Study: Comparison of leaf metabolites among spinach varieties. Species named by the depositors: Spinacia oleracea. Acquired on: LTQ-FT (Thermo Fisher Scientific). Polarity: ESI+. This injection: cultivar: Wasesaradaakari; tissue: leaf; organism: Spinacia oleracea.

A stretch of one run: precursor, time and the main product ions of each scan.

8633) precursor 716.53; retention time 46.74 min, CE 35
575.38:100

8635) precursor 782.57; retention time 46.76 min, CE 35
443.37:6
502.43:100
518.46:7
520.39:57
522.31:5
599.53:8

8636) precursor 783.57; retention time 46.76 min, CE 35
445.95:7
500.34:19
501.24:6
502.37:100
503.20:19
504.53:19
518.11:10
520.40:71
521.39:33
522.35:7
599.51:8
600.68:20
747.30:10

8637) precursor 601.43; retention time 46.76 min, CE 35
203.20:5
207.12:8
209.16:5
221.27:31
237.20:5
263.27:5
275.36:6
283.26:4
287.37:5
301.12:7
311.22:5
313.25:5
333.21:5
343.17:5
357.15:4
367.39:5
375.31:5
377.22:5
393.37:14
421.07:6
427.26:4
453.15:4
491.37:30
509.39:34
565.28:12
583.34:100

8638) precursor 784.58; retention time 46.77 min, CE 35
224.06:7
331.41:7
380.23:12
387.28:18
421.07:20
440.83:4
500.48:5
502.09:63
503.31:52
504.43:48
505.48:11
506.83:11
519.45:12
521.20:33
522.12:28
547.33:8
553.49:24
599.36:6
600.65:10
601.70:7
643.49:100
684.98:19
686.84:9
766.28:12

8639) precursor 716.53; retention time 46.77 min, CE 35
575.34:100

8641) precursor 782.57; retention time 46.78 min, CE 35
500.56:52
502.52:69
504.28:100
518.20:38
520.44:66
521.13:5
522.26:24
594.15:31
599.37:19
664.50:26
764.02:18

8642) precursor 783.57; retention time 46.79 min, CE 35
443.19:16
500.16:16
502.34:100
503.37:41
504.48:23
505.31:6
515.17:6
518.11:28
519.39:10
520.33:53
599.43:11
764.72:13

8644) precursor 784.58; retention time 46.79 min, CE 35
319.48:19
331.44:28
374.02:8
387.20:46
387.94:18
430.64:7
459.28:23
491.28:19
500.70:8
502.27:41
503.40:84
504.50:44
505.43:17
519.58:14
520.40:32
521.07:49
522.15:23
553.56:14
575.48:18
597.11:8
601.39:53
618.77:30
641.26:5
643.02:100
643.65:89
686.58:61
729.46:46
766.26:8

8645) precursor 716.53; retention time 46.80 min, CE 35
574.91:5
575.51:100

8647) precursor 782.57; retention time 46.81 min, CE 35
462.45:14
500.31:13
502.44:100
504.49:13
519.51:11
520.54:33
599.62:19
684.48:9

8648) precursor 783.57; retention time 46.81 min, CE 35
277.42:64
443.40:20
501.59:23
502.34:23
503.16:100
504.42:58
519.61:71
520.50:51
522.34:42
